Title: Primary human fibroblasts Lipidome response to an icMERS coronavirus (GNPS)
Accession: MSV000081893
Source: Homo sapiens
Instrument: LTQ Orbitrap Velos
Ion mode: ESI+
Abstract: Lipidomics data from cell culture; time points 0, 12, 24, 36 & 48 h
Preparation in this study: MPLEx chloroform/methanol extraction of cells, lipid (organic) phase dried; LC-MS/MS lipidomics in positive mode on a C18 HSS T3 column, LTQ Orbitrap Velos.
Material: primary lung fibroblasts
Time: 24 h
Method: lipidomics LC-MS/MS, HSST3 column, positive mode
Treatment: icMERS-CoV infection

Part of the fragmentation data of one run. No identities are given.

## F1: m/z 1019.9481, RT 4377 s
over 40%	369.3887, 651.7076, 737.8157
10 to 40%	649.7844, 663.6981, 689.7621, 697.8928, 703.7664, 723.8950, 731.8118, 757.9131, 811.9480, 1002.0675
up to 10%	743.8694

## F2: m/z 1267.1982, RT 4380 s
over 40%	638.7388, 639.6207, 1249.4072
10 to 40%	640.7192, 680.7380, 692.7596, 784.0225, 1193.9431, 1207.4182, 1209.4382, 1235.3835
up to 10%	1179.2881, 1231.4376, 1250.0582

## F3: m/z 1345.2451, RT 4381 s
over 40%	735.7960, 736.8165, 737.8944, 1328.4784
10 to 40%	694.7920, 709.8766, 711.6416, 723.1042, 723.8992, 734.8422, 738.9246, 741.7793, 1286.4639, 1327.5251

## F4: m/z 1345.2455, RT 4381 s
over 40%	736.6345
10 to 40%	708.6009, 734.6175
up to 10%	316.0517, 340.7517, 350.4132, 405.2750, 698.2401, 764.6794, 1031.7804, 1157.6918, 1246.4142, 1270.0161, 1298.6910

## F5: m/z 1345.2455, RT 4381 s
over 40%	736.8098
10 to 40%	708.8024, 709.8138, 710.7600, 734.8524, 737.8633, 739.8326, 764.8629, 1327.5173
up to 10%	694.7773, 738.8684, 762.6887, 784.8333, 1328.4243

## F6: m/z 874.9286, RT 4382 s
over 40%	839.9801
10 to 40%	575.7036, 822.0444, 856.9211, 857.9896
up to 10%	183.9938, 538.6718, 551.6332, 577.6567, 601.6094, 603.6121, 689.7837, 801.0459, 843.0145

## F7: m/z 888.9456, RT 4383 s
over 40%	854.0803, 871.1626, 872.1271
10 to 40%	295.3275, 323.3651, 566.7403, 594.8480, 604.7789, 622.8647, 776.0222, 829.0139, 843.1569, 853.0967, 870.5469

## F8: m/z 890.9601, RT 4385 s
over 40%	856.1610, 872.9697, 874.0558
10 to 40%	591.7110
up to 10%	567.7613, 577.7953, 589.7391, 603.6862, 605.7891, 606.8594, 617.6360, 634.8565, 816.1178, 838.1339

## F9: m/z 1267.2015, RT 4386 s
over 40%	680.6920, 708.8267, 1251.3923
10 to 40%	664.6825, 681.6337, 692.8137, 694.7976, 1209.5065, 1252.4033
up to 10%	638.7139, 665.8396, 666.7150, 736.8292, 1234.5250

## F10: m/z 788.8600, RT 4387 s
over 40%	184.0418, 770.9480, 771.9525
10 to 40%	603.7676, 754.0625, 770.0292
up to 10%	519.7189, 520.7216, 690.9012, 730.9064, 746.9558, 752.9456, 758.0468, 759.0483

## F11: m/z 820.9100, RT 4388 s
over 40%	820.9095
up to 10%	506.5646, 507.5681, 508.5711, 534.5958, 535.5992, 536.6026, 562.6274, 563.6304, 564.6344, 591.6621, 592.6660, 801.8973, 802.8995

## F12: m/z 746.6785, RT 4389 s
over 40%	184.0726
10 to 40%	185.0759
up to 10%	123.1166, 137.1324, 209.0664, 214.0982, 219.8267, 246.8594, 376.9100, 419.8399, 422.0053, 524.5757, 606.5596, 718.8041

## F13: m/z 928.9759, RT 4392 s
over 40%	912.1161, 913.0618
10 to 40%	870.0865, 894.2428, 895.1326, 897.8951, 911.2883
up to 10%	607.8102, 628.6218, 630.8057, 856.0742, 872.0217, 874.0056, 896.1832

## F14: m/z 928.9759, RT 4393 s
over 40%	911.1842, 912.1031
10 to 40%	627.7358, 873.1178, 894.1173, 910.3517
up to 10%	579.7118, 605.7745, 607.7001, 629.6599, 869.0641, 883.1342, 893.1082, 897.1978

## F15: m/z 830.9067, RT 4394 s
over 40%	812.9606, 813.9902
10 to 40%	184.0596, 689.7721, 732.9072, 772.9265, 788.9635, 794.8917, 795.9880
up to 10%	324.3516, 562.7659, 574.7010, 774.9633, 799.0356

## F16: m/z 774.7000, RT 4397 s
over 40%	755.9486, 756.9260, 757.8684
10 to 40%	184.0553, 369.4532, 370.3633, 371.3309, 390.4140, 505.7047, 633.6812, 714.8768, 730.9730, 746.1106, 747.0830

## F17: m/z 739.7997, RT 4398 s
over 40%	608.6683
10 to 40%	132.1380
up to 10%	296.3305, 352.3927, 590.6584

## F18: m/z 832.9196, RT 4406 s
over 40%	815.0566, 816.0345
10 to 40%	576.7592
up to 10%	355.0834, 520.6635, 797.8174

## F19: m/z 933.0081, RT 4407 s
over 40%	605.6677, 898.1332, 915.2045, 916.1304
10 to 40%	577.6320, 603.6862, 631.7171, 633.7213, 659.7371, 880.2122
up to 10%	661.7905, 687.8588, 896.9800, 914.2565

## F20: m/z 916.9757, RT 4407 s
over 40%	882.1038
10 to 40%	864.0653, 899.1271, 900.1102
up to 10%	592.7661, 594.8478, 843.2120, 881.4373, 898.1200

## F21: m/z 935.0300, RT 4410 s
over 40%	917.1704
10 to 40%	900.1108, 918.1036
up to 10%	549.6194, 577.7037, 605.8081, 607.6976, 633.8154, 635.7788, 661.7773, 663.7852, 879.9700, 899.0988, 916.1803

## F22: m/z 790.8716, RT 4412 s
over 40%	773.0165, 773.9615
10 to 40%	592.8049, 605.6655
up to 10%	184.0681, 300.3257, 338.3975, 426.4933, 534.7914, 535.6971, 552.7784, 649.6597, 755.9514, 772.0183

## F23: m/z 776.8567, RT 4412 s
over 40%	776.8575
10 to 40%	272.2941, 300.3252
up to 10%	97.1011, 111.1167, 184.0729, 216.2318, 244.2632, 254.2839, 268.2995, 282.3151, 296.3303, 356.3870, 758.8466

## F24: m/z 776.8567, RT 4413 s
over 40%	759.9504
10 to 40%	300.3166, 758.9980
up to 10%	272.2711, 282.3309, 356.4191, 392.3471, 409.3925, 731.0792, 758.3354

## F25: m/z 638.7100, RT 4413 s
over 40%	619.9517
up to 10%	620.9534

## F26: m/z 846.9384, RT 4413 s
over 40%	590.6599, 846.9361
10 to 40%	296.3312, 534.5974, 535.6003, 591.6635, 828.9266, 829.9296
up to 10%	352.3937, 562.6288, 576.6445, 592.6666, 594.6546, 830.9334

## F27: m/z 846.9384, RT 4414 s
over 40%	590.9440, 829.3000
10 to 40%	534.8564, 830.3066
up to 10%	562.8994, 576.9209, 591.9478, 594.9233

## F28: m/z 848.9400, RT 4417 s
over 40%	848.9414
10 to 40%	591.6628
up to 10%	534.5967, 535.5997, 536.6035, 563.6307, 590.6594, 592.6660, 595.6572, 829.9293, 830.9329, 847.3205, 847.3999

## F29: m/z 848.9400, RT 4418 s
over 40%	830.3666
10 to 40%	535.9276, 591.0045, 592.0164
up to 10%	534.9164, 563.9927, 831.4746

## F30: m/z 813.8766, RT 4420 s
over 40%	795.9817
10 to 40%	184.0198, 547.6901, 561.6743, 575.6847, 603.7156, 631.7765, 687.8970, 701.8389, 729.9713, 743.9396, 757.9442
up to 10%	645.8683, 715.8878

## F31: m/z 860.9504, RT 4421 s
over 40%	844.0262
10 to 40%	843.2009
up to 10%	370.4039, 576.7439, 650.8962, 800.9528, 826.1211, 842.3623

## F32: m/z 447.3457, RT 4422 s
over 40%	141.0551, 289.0641
10 to 40%	99.0751, 307.1888
up to 10%	85.1089, 149.0395, 429.3497, 431.1164

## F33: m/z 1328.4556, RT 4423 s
over 40%	664.7306, 665.7345
10 to 40%	352.3926, 353.3959
up to 10%	356.3877, 646.7202, 647.7244

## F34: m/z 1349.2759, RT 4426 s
over 40%	723.7955, 1332.5585
10 to 40%	722.7729, 736.8239, 737.7679, 738.8335, 739.7623, 766.9679, 1288.3744, 1290.4517
up to 10%	709.8103, 1291.4944, 1314.5187, 1331.5229

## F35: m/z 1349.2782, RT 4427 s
over 40%	722.7994, 1331.6615
10 to 40%	694.6604, 708.8199, 709.9349, 736.8416, 737.9360, 738.8240, 766.7909, 1289.4559, 1303.5477, 1317.4396, 1330.5709, 1332.6224

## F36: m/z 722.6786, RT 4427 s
over 40%	632.7038
10 to 40%	133.0855, 247.2047, 338.3773, 352.3929, 576.6422
up to 10%	97.1009, 147.0795, 184.0726, 282.3166, 291.2317, 296.3296, 548.6096, 604.6733

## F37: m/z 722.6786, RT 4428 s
over 40%	369.3806, 632.8701, 705.6628
10 to 40%	576.7845, 704.7919
up to 10%	364.4040, 604.7657, 634.8217, 646.6577, 661.7803, 662.7367, 663.5704, 703.9480, 706.6177

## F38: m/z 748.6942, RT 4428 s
over 40%	184.0727
10 to 40%	185.0762
up to 10%	109.1004, 123.1170, 124.9990, 129.8443, 147.1157, 151.1038, 260.2598, 272.2935, 300.3246, 397.4417, 652.6744, 675.2039

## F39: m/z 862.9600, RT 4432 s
over 40%	171.1119, 184.0726
10 to 40%	97.1010, 149.0600, 172.1144, 203.1385, 207.2146, 282.3162, 321.1050, 385.2665, 569.4782, 799.3717, 843.9247, 844.9445

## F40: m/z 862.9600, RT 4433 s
over 40%	845.1023, 846.0156
10 to 40%	844.1326
up to 10%	563.3690, 577.6680, 589.6899, 605.9026, 764.9303, 802.9142, 804.9453, 826.9797, 827.9619

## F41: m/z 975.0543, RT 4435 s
over 40%	940.1678, 957.1989, 958.1489
10 to 40%	922.1710
up to 10%	561.5532, 619.7290, 673.7877, 675.8214, 900.1815, 912.2021, 915.0280, 939.2562, 956.3495, 958.9305

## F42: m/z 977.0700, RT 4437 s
over 40%	959.2009
up to 10%	563.7472, 675.7789, 677.8164, 703.8008, 705.8147, 941.2245, 942.2002, 960.1855

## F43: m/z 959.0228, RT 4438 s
over 40%	924.1226
10 to 40%	906.2095, 941.2250, 942.1567
up to 10%	631.6263, 885.1705, 940.2733

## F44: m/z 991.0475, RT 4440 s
over 40%	577.6508, 605.6917, 689.8054, 691.8073, 717.7971
10 to 40%	579.6816, 974.1327
up to 10%	607.7018, 661.7241, 663.7872, 719.9275, 956.1969, 973.2291

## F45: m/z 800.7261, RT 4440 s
over 40%	364.4403, 476.5760, 518.6163, 771.0688, 782.9465
10 to 40%	184.1241, 462.6653, 475.6725, 532.7009, 740.9812, 757.0045, 772.8573, 783.8623
up to 10%	757.9244

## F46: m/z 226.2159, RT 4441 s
over 40%	167.1913
10 to 40%	100.1341, 141.1565, 166.1814, 208.1776, 209.2077
up to 10%	142.1414, 168.0398, 180.2270, 181.2184, 184.2052, 191.2189, 210.0701

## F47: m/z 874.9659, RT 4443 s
over 40%	857.1780, 858.1387
10 to 40%	562.7754, 590.8433, 618.8593

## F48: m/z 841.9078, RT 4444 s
over 40%	823.9908
10 to 40%	757.9561
up to 10%	505.5858, 519.7001, 533.7460, 547.7499, 631.8824, 687.9476, 701.8690, 715.9138, 729.9819, 772.0338, 786.0276, 824.9413

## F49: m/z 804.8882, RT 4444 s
over 40%	300.3253, 804.8878
up to 10%	184.0728, 244.2631, 268.2992, 272.2941, 282.3150, 296.3306, 301.3286, 328.3564, 356.3877, 786.8770, 787.8806

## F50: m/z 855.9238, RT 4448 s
over 40%	838.1016
10 to 40%	659.8453, 772.0071, 786.0326
up to 10%	575.7475, 631.7723, 645.8186, 673.8633, 687.8495, 715.9564, 729.9546, 757.9584, 798.0396, 800.0135

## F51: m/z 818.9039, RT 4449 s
over 40%	801.9861
10 to 40%	801.0088
up to 10%	184.0261, 300.3170, 356.4319, 562.7919, 563.8358, 773.0344

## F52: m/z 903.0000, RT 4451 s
over 40%	886.1028
10 to 40%	603.6687, 884.2642, 885.2208
up to 10%	575.7645, 577.8143, 601.6674, 629.6227, 631.9313, 650.9165, 843.0963, 845.1609, 868.0950, 871.1497

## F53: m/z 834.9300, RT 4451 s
over 40%	184.0726
up to 10%	95.0840, 111.1166, 125.0003, 133.0858, 185.0742, 268.2996, 338.3760, 356.3865, 505.3305, 535.5570, 736.7697

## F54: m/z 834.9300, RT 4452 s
over 40%	817.0660, 817.9860
10 to 40%	184.0911, 355.1934, 535.7164, 635.3864, 680.8809, 774.8763, 775.8206, 776.7548, 798.8851, 816.3888
up to 10%	357.1982, 737.0221

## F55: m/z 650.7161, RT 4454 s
over 40%	328.3945
10 to 40%	496.6688
up to 10%	300.3598, 329.0492, 338.4112, 562.8657, 594.7504, 632.7983

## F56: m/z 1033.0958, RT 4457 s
over 40%	97.1005, 109.1003, 115.0753, 121.1000, 123.1164, 135.1159, 173.9389, 673.0514, 1015.0026
10 to 40%	94.9974, 111.1163, 303.1440, 408.9943, 847.4329

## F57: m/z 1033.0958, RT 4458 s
over 40%	1015.1301
10 to 40%	731.7528, 733.8322, 892.1376, 950.2715, 968.3441, 974.9993, 977.1943, 980.3962, 984.0969, 998.2385, 1000.0343, 1002.9724, 1016.1517

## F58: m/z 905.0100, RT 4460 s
over 40%	887.3019, 888.1261
10 to 40%	603.6390, 605.7008
up to 10%	577.7158, 604.8293, 606.8470, 607.8683, 631.5766, 633.8145, 845.0878, 870.0496, 885.8049, 886.4547

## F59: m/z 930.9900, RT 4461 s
over 40%	914.1654
10 to 40%	913.2810
up to 10%	896.1921

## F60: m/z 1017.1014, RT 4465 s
over 40%	184.0731, 217.1214
10 to 40%	123.1171, 129.1036, 189.0891, 257.0663, 373.7500, 443.0262, 513.2823, 531.9809, 544.2432, 701.5419, 776.4166, 961.0554

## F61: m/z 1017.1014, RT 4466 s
over 40%	999.1814, 1000.2710
10 to 40%	689.7701, 717.8868, 964.3112, 982.2695
up to 10%	661.7145, 688.8683, 719.9921, 941.2424, 957.0599, 971.1409, 981.1714, 985.0540

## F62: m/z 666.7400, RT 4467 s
over 40%	648.0137
up to 10%	649.0131

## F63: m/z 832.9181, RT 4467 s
over 40%	832.9268
10 to 40%	184.0724, 300.3245, 814.9018
up to 10%	185.0773, 194.8088, 272.2931, 282.3150, 296.3307, 324.3629, 328.3550, 338.3773, 356.3871, 444.0177

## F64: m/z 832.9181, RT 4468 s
over 40%	814.9797, 816.0483
10 to 40%	355.1374, 356.2980
up to 10%	184.1165, 281.1057, 300.3604, 465.5157, 576.9741, 772.7915, 773.6685, 786.9873, 797.8940, 800.9392

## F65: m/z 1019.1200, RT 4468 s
over 40%	605.6577, 717.7798, 719.7863, 1001.2416
10 to 40%	633.7525, 689.7245, 691.7531, 745.9093, 1002.2297
up to 10%	577.6882, 661.7062, 747.9333, 983.3966, 984.2686

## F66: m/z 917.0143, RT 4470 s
over 40%	898.9611, 900.0612
10 to 40%	882.0530
up to 10%	591.7704, 617.7719, 631.8904, 632.8734, 648.8464, 819.0016, 856.9916, 859.0426, 864.1654, 881.0780, 884.9680

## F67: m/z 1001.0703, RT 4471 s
over 40%	966.1571, 983.2429
10 to 40%	927.2843, 948.2241, 982.5784, 984.2086
up to 10%	538.7047, 676.8655, 940.9303, 955.1147, 959.0568, 965.2063, 967.2369, 969.4402

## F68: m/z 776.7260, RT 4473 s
over 40%	184.0727
10 to 40%	300.3249, 385.2725
up to 10%	95.0851, 185.0760, 268.2990, 272.2937, 282.3139, 294.3141, 296.3296, 392.2898, 492.5469, 520.5779, 730.7769

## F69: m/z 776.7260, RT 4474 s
over 40%	369.4258, 392.3907, 758.7926, 759.8770
10 to 40%	184.1299, 385.3847, 492.6878, 520.8189, 591.7234, 741.9915
up to 10%	390.3771, 716.8818, 718.8448, 731.0751

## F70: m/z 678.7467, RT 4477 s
over 40%	272.3239, 300.3683
10 to 40%	310.3793, 356.4385, 660.8348, 661.7169
up to 10%	301.2019, 323.3558, 352.4071, 506.7023, 524.7106, 548.7162, 590.8146, 622.8026

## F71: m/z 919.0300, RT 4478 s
over 40%	900.9919, 902.0555
10 to 40%	859.8303
up to 10%	562.7311, 563.8025, 564.7185, 565.7788, 619.8042, 667.2572, 831.0526, 858.8066, 883.4294, 884.2273, 902.8064

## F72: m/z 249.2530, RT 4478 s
over 40%	132.1378
10 to 40%	118.1222

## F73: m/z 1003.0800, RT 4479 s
over 40%	184.0725
10 to 40%	120.0966, 182.8816, 359.3133, 663.9764, 774.1440

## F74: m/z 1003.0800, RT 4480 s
over 40%	968.1965, 985.2664, 986.1930
10 to 40%	943.0696
up to 10%	551.7646, 593.3440, 646.9237, 742.9398, 929.2162, 945.0419, 946.1879, 947.1190, 956.2865, 968.9965

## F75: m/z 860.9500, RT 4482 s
over 40%	184.0726, 300.3256
10 to 40%	338.3804, 356.3859
up to 10%	97.1013, 149.9628, 212.9655, 243.8056, 268.3025, 270.8276, 412.7213, 511.3664, 562.2277, 609.2028

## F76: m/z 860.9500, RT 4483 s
over 40%	844.0029
10 to 40%	842.9352
up to 10%	356.3846, 815.0657, 824.8914, 844.7242

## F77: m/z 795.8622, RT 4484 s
over 40%	664.7302
10 to 40%	132.1378, 352.3925
up to 10%	646.7200

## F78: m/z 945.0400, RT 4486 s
over 40%	927.2362, 928.1904
up to 10%	676.9680, 885.0956, 886.0979, 909.1272, 910.1802, 913.2773, 926.1051

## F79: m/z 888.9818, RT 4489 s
over 40%	871.0303, 872.0491
up to 10%	566.7676, 576.9485, 589.8590, 594.8904, 646.9976, 829.0681, 829.9624, 831.0123, 843.0889, 853.0950, 854.0703, 855.0950

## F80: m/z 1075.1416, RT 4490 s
over 40%	109.1010, 115.0748, 140.1584, 184.0726, 461.1296, 579.7841, 739.7333, 1057.0947
10 to 40%	250.3124, 260.1501, 328.8211, 348.8206, 386.9792, 419.4789

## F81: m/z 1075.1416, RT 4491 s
over 40%	1028.0286, 1057.2094
10 to 40%	998.1575, 1010.3464, 1015.0862, 1022.2554, 1029.4592, 1040.2855, 1058.2222
up to 10%	611.7293, 1015.9989, 1017.1116, 1019.3024, 1039.3086

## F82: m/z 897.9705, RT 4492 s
over 40%	880.0942
10 to 40%	603.6132, 645.7215, 744.0284, 842.2039, 871.1986, 881.0952
up to 10%	589.8276, 631.8608, 701.8805, 771.9832, 786.0233, 814.0485, 828.1605

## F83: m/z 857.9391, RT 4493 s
over 40%	519.6709, 839.9993
10 to 40%	518.6904, 797.8705, 799.9506, 814.0076, 822.0538, 827.9789, 829.1095, 830.0552, 841.1477
up to 10%	561.7336, 589.8599, 826.0652

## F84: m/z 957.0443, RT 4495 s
over 40%	939.0839, 940.1637
10 to 40%	859.1003, 899.0831, 920.9633, 922.1487
up to 10%	632.7258, 817.0961, 873.1205, 896.6564, 897.4570, 901.2068, 915.2455, 925.2866

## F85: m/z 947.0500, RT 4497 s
over 40%	930.1333
10 to 40%	929.2010
up to 10%	356.3787, 647.8405, 850.1527, 887.0713, 888.9719, 912.1322, 928.2457, 931.0909

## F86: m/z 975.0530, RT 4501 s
over 40%	958.1901
10 to 40%	957.2068
up to 10%	940.2697, 956.5500, 959.1631

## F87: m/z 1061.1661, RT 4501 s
over 40%	100.0858, 129.9871, 135.9027, 184.0728, 197.8189, 266.3129, 356.9843, 398.0078, 449.1058, 485.6506, 521.7133, 774.4439, 833.9265, 984.2917

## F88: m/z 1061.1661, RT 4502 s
over 40%	1043.2646
up to 10%	1006.1879, 1024.9709, 1026.4055, 1044.1339, 1045.1467

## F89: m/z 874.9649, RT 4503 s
over 40%	874.9662
10 to 40%	184.0727
up to 10%	111.1167, 185.0760, 186.0768, 300.3231, 356.3894, 562.6274, 590.6580, 618.6920, 856.9521, 857.9591

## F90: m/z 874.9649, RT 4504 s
over 40%	857.0820, 858.0945
10 to 40%	689.8036
up to 10%	562.8518, 575.6144, 590.8284, 601.6302, 618.8538, 814.9128, 840.0945, 844.7833, 856.1942

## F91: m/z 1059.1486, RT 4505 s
over 40%	192.1174, 217.1219, 319.3013, 491.8974, 652.2441, 652.3395, 709.0415, 811.1575, 857.6321, 966.5648, 1041.1405
10 to 40%	773.2191
